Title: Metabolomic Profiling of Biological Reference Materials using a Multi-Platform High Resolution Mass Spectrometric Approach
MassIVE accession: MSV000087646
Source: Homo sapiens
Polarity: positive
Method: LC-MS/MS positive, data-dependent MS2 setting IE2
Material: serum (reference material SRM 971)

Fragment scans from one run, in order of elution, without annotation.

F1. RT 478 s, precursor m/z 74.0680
mz,intensity
56.0579,100
74.0681,27
56.0498,23
57.0337,14
68.5263,9
71.0292,8
59.5213,7
69.3516,4
66.5051,4
67.6662,4

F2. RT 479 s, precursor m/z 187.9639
mz,intensity
187.9638,100
160.9530,87
70.0414,12
146.1370,4
129.1099,3
145.0156,2
170.9956,2

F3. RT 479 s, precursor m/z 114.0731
mz,intensity
72.9370,100
90.9475,67
91.0572,27
108.9581,17
73.0467,7
72.0807,3
86.0711,3

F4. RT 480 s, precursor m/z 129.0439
mz,intensity
55.9346,100
88.9683,18
70.9579,7
106.9790,4
105.9345,3
83.0491,3
72.9369,2
129.0440,2
90.9473,2
84.0441,2
59.9304,2

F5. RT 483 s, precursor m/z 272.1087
mz,intensity
212.0764,100
229.1030,72
186.0971,40
144.0676,27
76.0585,23
197.0575,23
272.1082,15
128.0725,10
170.0456,9
171.0783,9
100.0778,5
108.9255,5
110.1053,4
268.9837,4
103.0774,4
88.1139,4
51.0548,4

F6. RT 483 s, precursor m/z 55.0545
mz,intensity
55.0545,100
53.0389,37
53.0025,17
51.0233,2

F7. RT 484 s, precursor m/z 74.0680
mz,intensity
56.0578,100
56.0497,22
74.0680,21
59.5213,14
57.0338,7
60.5201,7
71.0290,6
60.0218,3
71.5295,3
62.8600,3

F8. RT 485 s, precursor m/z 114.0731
mz,intensity
72.9370,100
90.9475,64
91.0572,32
108.9581,17
73.0467,7
72.0807,3
86.0710,3

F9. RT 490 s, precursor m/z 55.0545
mz,intensity
55.0545,100
53.0389,35
53.0025,16
51.0232,1

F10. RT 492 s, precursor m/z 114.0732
mz,intensity
72.9370,100
90.9475,64
91.0572,31
108.9581,18
73.0467,8
86.0712,4
72.0808,4

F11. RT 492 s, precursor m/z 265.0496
mz,intensity
221.0407,100
218.0410,38
265.0496,28
177.0233,12
235.0515,11
190.0267,9
189.0426,7
247.0393,6
212.0709,4
200.0305,4
203.0308,2
183.0723,2
219.0247,2
164.0199,2
174.0325,2

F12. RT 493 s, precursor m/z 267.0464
mz,intensity
223.0376,100
220.0380,37
267.0464,31
192.0238,13
179.0206,10
191.0397,8
237.0488,8
202.0280,5
205.0494,4
65.9943,3

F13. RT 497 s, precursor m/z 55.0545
mz,intensity
55.0545,100
53.0389,36
53.0025,17
53.0138,2
51.0231,1

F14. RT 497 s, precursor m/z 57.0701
mz,intensity
53.0025,100
55.0184,15

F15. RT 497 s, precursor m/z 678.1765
mz,intensity
389.0372,100
407.0471,38
406.0398,13
533.1047,12
388.0291,9
344.0415,8
489.1133,6
389.0867,6
190.0445,5
345.0253,5
276.9628,4
330.0018,4
274.1120,4
230.1516,4
490.3811,3
338.8717,3
118.9828,3
82.0364,3

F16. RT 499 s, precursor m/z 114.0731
mz,intensity
72.9371,100
90.9476,64
91.0573,42
108.9582,18
73.0467,11
86.0711,4
72.0807,3
68.0495,2

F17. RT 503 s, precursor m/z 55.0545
mz,intensity
55.0545,100
53.0389,40
53.0025,20
51.0232,2

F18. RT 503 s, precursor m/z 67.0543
mz,intensity
67.0543,100
65.0387,29
53.0026,4
56.9650,4
56.1010,1
52.2612,1

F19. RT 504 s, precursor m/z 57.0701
mz,intensity
53.0025,100

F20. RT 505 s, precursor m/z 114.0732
mz,intensity
72.9371,100
90.9476,65
91.0573,45
108.9582,17
73.0468,10
86.0712,4
72.0807,4

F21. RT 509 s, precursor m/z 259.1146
mz,intensity
259.1145,100
213.0049,19
113.0582,11
171.8743,2
107.8613,2
154.8174,2

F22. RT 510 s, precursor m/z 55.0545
mz,intensity
55.0545,100
53.0389,35
53.0025,16
51.0233,1

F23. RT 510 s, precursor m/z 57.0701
mz,intensity
53.0025,100
55.0182,21

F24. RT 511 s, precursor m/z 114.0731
mz,intensity
72.9370,100
90.9476,64
91.0572,43
108.9582,17
73.0467,10
70.0651,8
86.0712,3
72.0807,3
68.0496,2

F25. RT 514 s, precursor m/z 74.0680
mz,intensity
56.0579,100
74.0681,23
56.0498,22
71.0291,14
68.5264,11
59.5214,11
57.0338,8
64.8466,4
70.4281,4

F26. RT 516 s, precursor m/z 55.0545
mz,intensity
55.0545,100
53.0389,37
53.0025,18
51.0233,2

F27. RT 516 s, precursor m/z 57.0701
mz,intensity
53.0025,100
55.0544,17

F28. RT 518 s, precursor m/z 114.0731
mz,intensity
72.9371,100
90.9476,67
91.0572,45
108.9582,17
73.0467,12
72.0807,9
86.0713,4

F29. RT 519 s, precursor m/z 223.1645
mz,intensity
112.1664,100
71.8431,99
86.5091,95
52.8821,84

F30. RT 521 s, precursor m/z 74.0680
mz,intensity
56.0578,100
56.0498,25
74.0680,22
59.5212,18
71.0290,15
57.0337,13
57.0449,10
68.5263,7
57.0702,5
54.0422,5
60.0218,4

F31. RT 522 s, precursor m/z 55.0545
mz,intensity
55.0545,100
53.0389,39
53.0025,20
51.0232,1

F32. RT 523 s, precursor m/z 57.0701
mz,intensity
53.0025,100

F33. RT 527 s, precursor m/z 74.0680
mz,intensity
56.0578,100
74.0679,29
56.0498,24
68.5264,14
71.0291,13
59.5213,12
57.0337,12
69.0270,8
60.5201,6
72.0276,6
66.7763,5

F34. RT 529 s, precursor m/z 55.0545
mz,intensity
55.0545,100
53.0389,36
53.0025,19
51.0232,2

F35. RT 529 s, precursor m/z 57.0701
mz,intensity
53.0025,100

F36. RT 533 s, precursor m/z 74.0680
mz,intensity
56.0578,100
74.0680,26
56.0498,25
59.5213,23
57.0337,14
71.0291,14
68.5263,10
60.5200,7

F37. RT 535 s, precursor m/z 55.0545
mz,intensity
55.0545,100
53.0389,38
53.0025,20
51.0233,2

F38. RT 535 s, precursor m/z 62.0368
mz,intensity
62.0368,100
59.5213,15

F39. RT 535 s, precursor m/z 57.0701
mz,intensity
53.0025,100

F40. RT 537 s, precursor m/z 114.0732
mz,intensity
72.9371,100
90.9476,63
91.0573,58
108.9582,18
73.0467,13
72.0808,5
86.0713,3
68.0495,3

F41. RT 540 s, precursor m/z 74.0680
mz,intensity
56.0579,100
56.0498,30
74.0680,24
71.0292,17
68.5265,15
59.5212,14
57.0338,8
60.0214,6
57.0449,5
57.9535,4
54.0423,4

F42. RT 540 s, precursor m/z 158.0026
mz,intensity
131.0183,100
125.0023,12
97.0742,5
106.9919,3
89.9916,3
97.0076,3

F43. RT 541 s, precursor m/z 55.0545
mz,intensity
55.0545,100
53.0389,39
53.0025,20
51.0232,1

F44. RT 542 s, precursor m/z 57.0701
mz,intensity
53.0025,100

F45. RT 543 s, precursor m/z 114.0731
mz,intensity
72.9371,100
90.9476,64
91.0572,59
108.9581,16
73.0467,14
86.0711,5
72.0807,4
68.0496,2

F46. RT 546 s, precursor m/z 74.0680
mz,intensity
56.0578,100
74.0680,30
56.0497,28
59.5213,20
71.0291,13
68.5264,11
57.0338,10
57.0449,6
60.0217,6
72.0283,4

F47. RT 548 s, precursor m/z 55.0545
mz,intensity
55.0545,100
53.0389,37
53.0025,17
51.0233,2

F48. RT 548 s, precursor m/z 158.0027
mz,intensity
125.0024,100
106.9918,27
97.0074,24
131.0185,21
112.0755,6
78.9971,5
140.0703,5
115.9640,5
116.9613,4
74.9379,3
134.9723,3
55.9438,2

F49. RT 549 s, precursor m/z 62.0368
mz,intensity
62.0369,100
59.5214,18

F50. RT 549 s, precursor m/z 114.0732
mz,intensity
72.9371,100
90.9476,70
91.0573,66
73.0467,17
108.9582,17
86.0712,5
69.0699,4
72.0808,4
68.0494,2

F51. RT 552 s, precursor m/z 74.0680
mz,intensity
56.0578,100
59.5212,31
56.0497,29
74.0679,28
71.0290,24
68.5264,23
57.0336,13
60.5201,11
58.9981,5
66.9555,5
57.0617,5

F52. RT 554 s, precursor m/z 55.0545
mz,intensity
55.0545,100
53.0389,40
53.0025,21
51.0233,3

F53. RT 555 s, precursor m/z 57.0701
mz,intensity
53.0025,100

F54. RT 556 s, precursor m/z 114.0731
mz,intensity
72.9371,100
91.0573,72
90.9476,66
73.0467,19
108.9582,17
71.0290,8
86.0710,5
72.0807,4
80.0343,3
68.0495,3
69.0698,2

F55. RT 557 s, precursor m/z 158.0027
mz,intensity
125.0023,100
97.0074,30
106.9916,29
112.1119,8
158.0018,6
111.9682,5
130.0656,4
116.9612,4
110.8570,3
139.0552,3
75.9353,3

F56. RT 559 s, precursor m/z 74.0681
mz,intensity
56.0578,100
74.0680,28
56.0497,21
59.5213,20
68.5263,13
57.0337,11
71.0290,11
60.5199,8
57.0451,5

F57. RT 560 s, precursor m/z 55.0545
mz,intensity
55.0545,100
53.0389,40
53.0025,18
51.0233,1

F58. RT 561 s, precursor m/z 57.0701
mz,intensity
53.0025,100

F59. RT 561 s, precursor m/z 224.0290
mz,intensity
224.0290,100
199.0446,11
156.9971,6
201.0594,5
139.9818,3
116.9660,3
212.8080,3
200.9732,3
54.0385,3
67.0070,2

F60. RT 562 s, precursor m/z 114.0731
mz,intensity
72.9370,100
91.0572,82
90.9475,66
73.0467,20
108.9581,16
71.0290,8
55.0545,7
72.0807,5
86.0711,5
80.0342,3
68.0494,3
69.0699,2

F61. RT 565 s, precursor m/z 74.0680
mz,intensity
56.0578,100
56.0497,33
74.0681,22
59.5213,21
71.0292,14
68.5265,14
57.0337,13
60.5200,9
58.9980,8
60.0217,6
54.0423,6
71.9831,5

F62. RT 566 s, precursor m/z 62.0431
mz,intensity
62.0432,100
62.0369,67
62.0238,24

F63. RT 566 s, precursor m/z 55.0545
mz,intensity
55.0545,100
53.0389,36
53.0025,18
51.0232,3

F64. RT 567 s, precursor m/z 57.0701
mz,intensity
53.0025,100

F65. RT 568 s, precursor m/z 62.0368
mz,intensity
62.0368,100
59.5212,12

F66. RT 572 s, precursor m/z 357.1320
mz,intensity
234.0644,100
216.0539,47
357.1318,24
190.0749,11
301.1428,11
252.0748,10
283.1327,7
329.1380,6
86.0966,4
225.0587,4
198.0428,3
186.9600,3
135.0808,3
123.8859,2

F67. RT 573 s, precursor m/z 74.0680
mz,intensity
56.0578,100
56.0498,27
74.0678,27
59.5214,17
57.0338,15
71.0291,13
60.5201,7
60.0216,6
70.1681,5
56.9878,4

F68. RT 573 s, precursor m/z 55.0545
mz,intensity
55.0545,100
53.0389,39
53.0025,20

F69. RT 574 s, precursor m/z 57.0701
mz,intensity
53.0025,100

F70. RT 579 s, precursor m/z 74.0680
mz,intensity
56.0578,100
59.5213,27
74.0681,23
56.0497,23
71.0290,21
68.5264,20
57.0337,14
57.0701,7
60.5201,7
57.0450,5
66.0059,4

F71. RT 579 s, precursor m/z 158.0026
mz,intensity
125.0024,100
106.9919,26
97.0073,22
134.9722,8
112.1117,6
78.9969,4
141.0006,3
115.9636,3
76.9082,3
110.8518,3
62.0580,3

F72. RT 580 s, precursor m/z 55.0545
mz,intensity
55.0545,100
53.0389,35
53.0025,19
51.0232,2

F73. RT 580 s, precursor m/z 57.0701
mz,intensity
53.0025,100

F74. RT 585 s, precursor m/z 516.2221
mz,intensity
357.1322,100
375.1429,80
234.0644,51
216.0539,21
301.1434,11
417.1911,7
329.1363,7
283.1319,6
190.0759,4
198.0435,4
375.0955,4
252.0755,3
163.8459,3
368.3287,3
139.0798,3
63.9711,2
57.0239,2
